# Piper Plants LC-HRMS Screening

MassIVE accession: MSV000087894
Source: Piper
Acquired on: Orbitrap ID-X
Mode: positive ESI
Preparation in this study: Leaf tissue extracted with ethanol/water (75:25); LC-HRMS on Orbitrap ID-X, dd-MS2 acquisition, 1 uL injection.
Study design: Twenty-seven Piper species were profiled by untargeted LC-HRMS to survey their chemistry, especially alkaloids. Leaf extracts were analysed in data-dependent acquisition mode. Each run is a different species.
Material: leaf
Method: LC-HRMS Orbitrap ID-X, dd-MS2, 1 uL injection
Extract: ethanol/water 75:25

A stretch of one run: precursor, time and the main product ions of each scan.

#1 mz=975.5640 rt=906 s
# main peaks
975.5634, 813.5109, 697.3395, 681.3441, 519.2915
# other peaks
905.4847, 877.4864, 837.4559, 795.4128, 781.4015, 753.3661, 651.4553, 535.2867, 463.1399, 405.1362, 365.1037, 363.0880, 347.0938, 335.2570, 317.2079, 185.0416, 97.0276

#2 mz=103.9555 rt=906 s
# main peaks
62.9288, 60.0806, 58.0649

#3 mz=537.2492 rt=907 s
# main peaks
537.2485, 282.2791
# other peaks
502.0305, 493.2593, 478.2370, 451.7700, 379.2574, 360.0192, 335.2303, 300.9302, 300.0611, 299.3063, 282.3159, 282.0524, 281.2953, 251.1346, 235.1408, 157.1024, 145.1010, 133.1004, 121.1008, 119.0853, 118.0506, 105.0694, 95.0856, 93.0695, 81.0694, 72.0775

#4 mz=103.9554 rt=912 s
# main peaks
62.9293, 60.0810, 58.0654
# other peaks
59.0729

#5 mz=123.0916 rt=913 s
# main peaks
123.0915, 82.0649
# other peaks
108.0757, 108.0681, 103.0994, 81.0696, 80.0573, 80.0492, 79.0540, 70.0645, 67.0541, 67.0414, 65.0385, 56.9647, 55.0541, 54.0420, 53.0385

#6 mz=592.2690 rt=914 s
# main peaks
592.2728, 533.2591, 460.2294, 459.2216
# other peaks
577.2491, 564.2684, 562.2250, 560.2448, 549.2532, 533.1699, 532.2507, 520.2524, 519.2440, 518.2283, 517.2269, 506.2698, 505.2310, 504.2511, 501.2299, 492.2563, 491.2485, 487.2521, 486.2433, 473.2366, 461.2380, 459.1100, 388.2030

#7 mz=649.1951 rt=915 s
# main peaks
589.1738, 489.1577
# other peaks
621.3066, 620.1546, 589.2612, 561.1797, 548.1656, 532.1757, 517.1532, 516.1415, 515.1382, 501.1216, 488.1095, 487.1053, 167.9872, 139.8845, 122.9064, 100.9416

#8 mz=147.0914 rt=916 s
# main peaks
64.9270
# other peaks
147.0917, 123.9642, 105.9536, 79.0540

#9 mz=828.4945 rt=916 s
# main peaks
828.4974, 550.2700, 549.2678, 520.2968, 519.2939, 284.1052
# other peaks
666.4513, 603.4402, 549.3965, 336.2628, 335.2568, 332.1915, 331.1884, 297.1100, 285.1119, 283.0980, 279.7892, 248.1753, 243.0831, 232.8932, 203.0535, 184.0735, 163.0328, 109.1006, 97.0290, 95.0857, 93.0698

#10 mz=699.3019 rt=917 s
# main peaks
565.2536, 538.2662, 537.2567, 536.2500
# other peaks
637.3010, 625.2744, 583.2678, 566.2540, 539.2762, 523.2437, 522.2683, 493.2299, 492.2206, 491.2126, 475.2170, 411.1937, 350.3621, 333.1523, 257.1313, 237.1997, 183.1001, 148.9993, 146.0918, 116.9792, 109.1020, 95.0863, 81.0705

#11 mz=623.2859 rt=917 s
# main peaks
623.2857, 563.2650
# other peaks
595.2819, 577.2422, 567.2604, 565.3663, 563.3672, 549.2400, 539.2762, 535.2435, 489.2312, 475.2118, 473.2976, 463.2127, 462.2055, 461.1941, 459.2808, 435.2184, 367.0114, 350.3573, 118.9225

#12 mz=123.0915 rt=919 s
# main peaks
123.0923, 82.0654
# other peaks
114.0296, 108.0769, 108.0686, 106.0652, 96.0811, 95.0858, 95.0495, 81.0702, 81.0576, 80.0579, 80.0497, 79.0545, 67.0545, 67.0419, 65.0388, 55.0544, 53.0388
